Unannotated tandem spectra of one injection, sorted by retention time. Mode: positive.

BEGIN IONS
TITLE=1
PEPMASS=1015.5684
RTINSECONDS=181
70.030 2
120.052 2
129.076 2
155.057 3
171.054 2
183.128 2
186.102 2
189.067 4
211.125 2
229.137 1
233.111 1
244.112 2
244.149 6
245.112 2
252.117 2
261.109 4
337.214 7
365.209 9
366.215 2
408.189 2
454.298 3
505.239 2
608.377 23
609.381 5
610.381 2
640.367 3
744.412 3
755.447 4
756.445 2
772.407 7
773.407 4
852.502 1
997.550 2
1012.535 3
1013.535 4
1015.568 100
END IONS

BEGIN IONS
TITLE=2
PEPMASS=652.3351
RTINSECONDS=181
70.031 59
86.027 26
86.064 46
110.042 23
115.058 32
120.053 60
127.059 29
129.076 50
136.050 77
143.093 21
155.059 41
169.110 25
171.054 58
181.075 19
183.128 54
189.067 23
197.109 29
199.089 20
211.126 66
217.115 26
226.101 34
226.139 20
229.138 28
233.111 41
244.113 25
244.150 29
261.108 35
263.124 20
279.120 100
280.123 20
337.214 26
365.209 22
374.196 24
508.279 19
608.375 24
609.379 18
END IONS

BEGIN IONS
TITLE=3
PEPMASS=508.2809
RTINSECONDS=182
70.030 35
84.049 6
119.021 7
120.053 30
129.076 17
136.050 99
137.053 12
147.088 22
155.058 44
183.128 40
211.126 6
217.116 72
218.119 12
226.138 18
229.138 77
230.141 16
233.112 40
240.154 13
244.150 100
245.113 32
245.154 14
249.144 9
252.119 29
261.109 35
262.111 6
304.679 14
337.214 82
338.217 17
365.210 49
366.213 11
399.195 6
408.185 10
426.746 13
427.248 8
484.288 11
508.281 13
END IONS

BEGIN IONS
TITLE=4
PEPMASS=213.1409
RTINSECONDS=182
70.030 21
72.011 13
72.046 44
84.047 9
86.065 27
98.029 24
98.064 5
100.045 8
113.005 7
114.014 7
114.062 19
130.975 5
138.101 14
140.118 100
141.122 13
153.040 10
154.049 44
155.057 6
168.115 5
183.130 13
185.052 6
185.143 10
211.125 21
213.143 9
END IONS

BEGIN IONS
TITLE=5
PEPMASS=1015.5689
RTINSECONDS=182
70.030 14
86.064 11
120.054 9
127.059 13
129.075 12
155.058 15
171.055 14
186.104 12
187.088 14
189.067 20
211.125 8
226.100 8
229.139 16
244.114 17
244.149 8
268.116 17
284.109 9
285.145 9
286.127 11
337.213 16
353.208 8
357.167 8
365.213 12
379.226 7
381.212 7
397.204 8
412.221 8
439.286 8
544.292 13
608.375 20
624.267 8
640.365 44
772.410 9
1012.540 43
1013.540 24
1015.570 100
END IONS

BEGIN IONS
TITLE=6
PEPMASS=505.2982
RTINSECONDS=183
70.030 16
86.064 6
120.053 7
129.075 4
136.050 43
137.053 4
155.057 13
183.128 15
217.115 9
229.137 100
230.141 15
233.112 4
244.149 14
245.112 3
249.144 14
252.119 5
337.213 11
365.209 5
END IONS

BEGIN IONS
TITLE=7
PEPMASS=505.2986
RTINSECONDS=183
70.030 21
86.064 10
120.053 7
127.059 4
129.076 4
136.050 48
137.053 4
147.088 3
155.058 10
183.128 12
211.089 6
217.115 7
229.138 100
230.141 14
240.154 3
244.150 9
249.145 13
252.119 5
337.214 9
365.208 3
END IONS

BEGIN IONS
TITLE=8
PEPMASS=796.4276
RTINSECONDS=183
70.030 9
86.064 8
101.040 7
129.076 5
136.050 11
155.058 5
171.054 8
182.061 6
183.128 45
184.132 5
189.067 5
211.126 28
226.102 4
228.153 5
242.135 9
244.114 4
247.092 6
249.145 16
263.125 4
277.141 13
292.116 37
293.102 34
294.104 7
310.128 50
311.132 8
339.193 56
340.195 12
374.199 8
423.216 7
502.260 5
503.249 4
520.273 100
521.277 33
522.280 6
615.346 5
796.429 6
END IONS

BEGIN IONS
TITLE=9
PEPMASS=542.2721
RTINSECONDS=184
70.030 19
84.048 10
102.025 3
120.053 12
127.060 4
129.076 13
136.050 17
155.058 7
166.063 9
169.111 28
181.076 8
183.128 4
195.092 4
197.109 12
206.099 7
209.074 7
215.121 5
217.116 15
226.138 16
233.112 7
240.118 5
245.113 8
261.109 10
263.124 100
264.128 17
311.145 3
314.195 11
326.160 10
337.213 7
341.172 8
365.208 4
389.210 3
405.174 12
510.254 4
519.258 8
519.759 5
END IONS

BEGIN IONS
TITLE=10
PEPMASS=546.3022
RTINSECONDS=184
70.030 50
84.048 19
120.053 37
127.059 20
129.075 35
135.042 10
136.050 41
155.058 50
166.065 13
169.111 40
183.129 21
197.108 24
206.099 43
208.078 11
217.116 54
218.119 13
226.138 25
233.112 25
240.153 10
244.150 17
245.112 20
252.120 11
261.108 30
263.124 100
264.127 39
268.152 11
314.196 65
315.199 15
326.160 16
337.213 32
339.702 12
341.175 12
365.209 18
521.772 10
543.306 14
543.804 14
END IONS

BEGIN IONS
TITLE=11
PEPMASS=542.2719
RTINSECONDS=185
70.030 21
84.048 12
102.025 3
115.058 3
120.053 11
129.076 15
136.050 17
166.064 9
169.111 31
170.115 4
181.076 8
181.113 3
197.109 15
206.099 4
209.073 7
217.116 12
226.137 15
233.112 4
240.119 6
245.112 7
261.108 5
263.124 100
264.128 17
311.145 3
314.196 5
326.161 11
341.172 9
389.212 4
405.174 11
489.232 3
502.233 3
510.251 4
519.258 8
519.758 6
END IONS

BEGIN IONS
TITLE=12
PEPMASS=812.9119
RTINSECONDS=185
70.030 8
84.048 4
86.064 4
120.053 6
129.075 8
136.051 5
155.058 3
166.064 12
169.112 7
171.054 3
187.086 3
189.067 5
197.110 5
209.074 6
226.138 5
229.138 7
240.117 3
261.109 3
263.125 100
264.128 15
326.159 10
341.174 8
374.163 8
392.174 7
405.173 9
588.301 8
649.302 7
681.841 12
682.343 12
682.844 5
714.384 4
780.910 7
781.413 7
781.910 3
809.357 5
812.912 96
END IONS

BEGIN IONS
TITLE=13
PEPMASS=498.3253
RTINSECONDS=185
70.030 11
86.064 6
120.053 4
127.060 41
129.075 6
136.051 7
155.058 100
156.061 9
183.129 8
185.145 3
211.127 5
231.153 5
240.155 15
241.158 4
250.139 4
268.151 25
269.155 4
339.229 8
367.228 6
END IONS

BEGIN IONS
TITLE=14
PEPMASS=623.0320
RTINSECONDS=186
136.050 6
155.058 4
217.116 4
263.124 4
269.923 5
289.931 7
290.914 4
331.944 11
351.951 9
353.947 4
393.963 22
395.959 5
413.970 13
415.966 12
455.981 18
457.978 6
475.990 22
477.985 37
540.004 100
541.008 10
558.015 32
623.032 97
END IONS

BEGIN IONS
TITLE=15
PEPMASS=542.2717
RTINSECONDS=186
70.030 26
84.048 14
86.064 4
102.024 4
115.058 4
120.053 17
129.076 18
136.050 18
166.064 11
169.111 38
170.114 5
181.077 9
183.128 4
195.094 4
197.109 18
209.074 7
215.122 4
217.116 12
226.138 17
233.111 5
240.119 7
245.113 9
261.109 6
263.124 100
264.127 18
277.072 4
311.145 5
326.160 13
341.172 11
389.211 3
405.173 12
502.234 4
510.251 5
510.752 4
519.257 7
519.758 4
END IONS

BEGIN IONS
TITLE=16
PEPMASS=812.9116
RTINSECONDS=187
70.030 13
120.053 9
129.075 16
136.049 8
155.058 9
166.065 15
169.113 12
171.054 11
183.128 12
199.088 15
209.074 10
211.126 20
229.138 21
244.115 8
263.125 100
264.128 25
268.151 17
294.169 17
312.181 69
313.183 13
326.160 11
330.192 86
331.196 10
341.173 14
383.222 18
392.173 8
405.173 10
431.245 34
454.297 8
482.294 56
483.297 12
588.303 9
641.387 97
642.392 36
681.844 10
812.912 79
END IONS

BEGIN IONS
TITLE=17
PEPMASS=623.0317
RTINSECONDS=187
120.053 4
217.116 4
269.923 4
287.935 4
289.931 6
290.915 4
331.944 13
333.941 4
351.951 8
352.936 4
353.946 4
393.963 21
413.970 11
415.965 14
455.983 17
457.980 5
475.989 23
477.985 37
540.004 100
541.008 9
558.015 32
623.032 96
END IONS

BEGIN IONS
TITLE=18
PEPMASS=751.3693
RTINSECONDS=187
70.030 53
86.065 30
110.041 24
115.057 18
120.053 54
127.060 35
129.076 44
136.049 48
155.058 43
156.053 22
159.055 16
166.062 26
169.112 40
171.054 52
181.076 25
183.129 23
186.103 23
187.051 17
189.065 22
197.109 39
199.089 23
209.073 21
226.100 21
226.140 18
233.112 39
244.114 31
244.152 18
261.108 58
263.125 100
284.112 19
326.159 81
360.184 38
461.235 26
489.231 86
490.231 29
751.371 74
END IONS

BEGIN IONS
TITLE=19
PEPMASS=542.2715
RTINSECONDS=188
70.030 31
84.048 15
86.064 6
102.025 7
110.042 4
115.058 5
120.053 16
129.076 21
136.050 23
166.064 10
169.111 39
170.115 5
181.077 9
181.114 5
183.129 7
195.093 4
197.109 18
199.090 4
209.074 8
211.126 6
215.122 10
217.115 13
226.137 16
240.118 8
245.112 8
263.125 100
264.127 20
323.159 5
326.160 11
341.173 9
371.200 5
405.172 10
510.252 4
510.752 5
519.260 9
519.757 4
END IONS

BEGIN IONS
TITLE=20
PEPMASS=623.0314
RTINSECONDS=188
70.030 5
136.049 4
155.058 4
217.115 5
263.125 6
269.924 4
287.934 4
289.930 6
290.914 4
331.943 12
351.951 7
353.946 4
373.955 5
393.964 21
413.969 13
415.966 12
455.982 17
457.978 5
475.989 21
477.985 36
540.004 95
541.006 10
558.015 33
623.031 100
END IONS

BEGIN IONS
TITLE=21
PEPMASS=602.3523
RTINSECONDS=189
70.030 17
84.048 7
86.064 10
110.041 6
115.058 4
120.053 12
126.028 4
127.059 6
129.075 11
136.049 14
155.057 6
166.064 5
169.111 7
171.054 6
181.075 7
183.128 34
197.110 8
211.125 45
212.129 10
217.116 6
226.101 9
226.136 5
242.134 4
243.117 5
263.125 21
264.128 4
279.120 100
280.124 17
306.204 4
324.216 9
339.192 4
342.174 4
392.211 9
421.273 4
489.269 5
602.352 13
END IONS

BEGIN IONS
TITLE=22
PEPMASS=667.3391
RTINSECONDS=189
70.030 57
84.046 25
86.064 25
110.042 31
115.059 33
116.044 21
120.053 46
127.060 24
129.077 51
136.051 54
143.092 23
155.058 44
169.075 24
169.111 52
171.055 40
183.128 61
197.108 28
198.105 27
199.089 27
211.126 67
217.114 46
226.101 89
226.138 57
227.086 34
229.101 23
229.137 31
244.114 35
245.111 27
263.124 100
326.196 23
343.186 41
357.206 22
373.185 21
389.182 22
520.274 26
667.346 36
END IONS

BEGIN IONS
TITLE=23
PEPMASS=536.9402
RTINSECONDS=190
70.030 21
84.048 15
102.025 4
115.059 4
120.053 12
129.076 24
136.050 13
166.064 10
169.111 25
181.076 7
181.112 4
195.093 4
197.109 12
209.074 6
215.104 5
217.116 12
226.138 22
227.142 3
240.118 11
241.104 3
245.112 10
258.130 5
261.109 4
263.125 100
264.128 17
326.161 10
355.190 3
371.167 7
371.196 4
389.178 16
390.180 3
486.236 4
489.232 4
502.258 4
511.259 6
511.761 4
END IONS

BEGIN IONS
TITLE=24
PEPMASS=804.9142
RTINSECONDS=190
70.030 5
84.048 5
120.053 3
129.075 10
166.064 12
169.111 5
197.109 4
209.073 6
215.104 5
226.138 8
240.118 9
258.130 5
263.125 100
264.128 18
326.161 7
371.168 5
374.164 5
389.178 19
390.180 4
392.176 6
588.302 7
589.307 3
633.309 8
673.845 6
674.345 5
714.386 5
804.914 71
END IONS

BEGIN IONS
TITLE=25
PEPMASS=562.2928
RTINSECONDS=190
70.030 10
120.053 17
129.076 6
136.049 4
166.064 11
169.112 6
181.076 5
197.109 5
206.099 3
209.073 7
217.115 8
226.138 13
245.113 5
263.125 100
264.128 18
303.163 4
326.161 9
373.215 9
389.211 5
489.231 4
518.270 3
536.284 17
537.288 7
END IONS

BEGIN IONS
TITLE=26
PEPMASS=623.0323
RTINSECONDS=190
217.114 4
263.125 7
289.931 5
290.914 4
331.943 11
351.950 8
353.947 4
373.957 4
393.964 21
413.970 14
415.966 12
455.982 18
457.979 6
475.989 22
477.985 36
540.004 98
541.008 8
558.014 32
623.032 100
END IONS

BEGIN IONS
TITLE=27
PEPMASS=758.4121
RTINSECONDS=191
70.030 19
86.028 11
86.064 15
115.058 9
120.054 25
127.060 8
129.075 11
136.051 20
155.059 11
156.053 9
169.075 10
169.112 13
171.053 19
183.129 10
189.066 14
197.109 12
199.088 15
217.115 24
226.103 12
226.138 8
227.087 37
228.086 8
229.100 11
229.140 8
244.112 10
245.112 16
263.125 36
268.151 13
284.115 10
326.161 13
344.172 100
345.173 15
471.223 7
588.302 27
589.305 9
758.415 7
END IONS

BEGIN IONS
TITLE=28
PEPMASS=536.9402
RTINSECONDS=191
70.030 22
84.048 16
115.058 4
120.053 14
129.076 24
136.050 13
166.064 10
169.111 26
181.077 6
181.112 5
195.093 4
197.109 12
209.074 6
213.105 4
215.104 5
217.116 11
226.138 21
229.137 4
240.118 11
245.113 10
258.129 6
261.109 4
263.124 100
264.128 18
326.160 11
355.190 4
371.168 7
371.195 4
376.162 4
389.178 15
390.180 3
486.235 4
489.231 3
502.257 4
511.258 5
511.761 4
END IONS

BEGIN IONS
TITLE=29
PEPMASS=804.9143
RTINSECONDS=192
70.030 4
84.048 6
120.053 5
129.076 10
166.064 10
169.111 6
181.076 4
197.109 5
209.073 5
215.103 4
217.116 3
226.138 10
240.118 7
245.110 3
258.129 5
263.125 100
264.127 18
326.161 7
371.166 6
374.163 5
389.177 18
390.181 3
392.176 7
588.302 6
592.298 4
633.313 8
634.314 3
635.308 4
673.845 7
674.346 6
714.382 6
804.913 65
END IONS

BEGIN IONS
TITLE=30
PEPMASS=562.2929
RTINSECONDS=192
70.030 15
84.048 6
120.053 15
129.075 8
136.049 9
154.099 6
166.064 10
169.112 14
181.076 6
197.109 8
199.126 5
209.074 5
217.116 8
226.138 16
245.112 8
261.108 3
263.124 100
264.128 16
296.184 4
326.160 10
328.177 4
373.213 4
389.211 5
459.221 5
489.231 4
536.285 10
537.285 5
546.281 4
END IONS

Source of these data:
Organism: Staphylococcus sp.
Instrument: impact HD
Study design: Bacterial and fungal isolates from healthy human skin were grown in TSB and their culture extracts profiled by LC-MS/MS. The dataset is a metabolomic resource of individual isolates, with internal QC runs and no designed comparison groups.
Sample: extract: SPE HLB, 100% MeOH elution; material: culture extract of skin isolate; setting: human skin isolate; medium: TSB
Dataset: Human Skin Microbiome Isolates
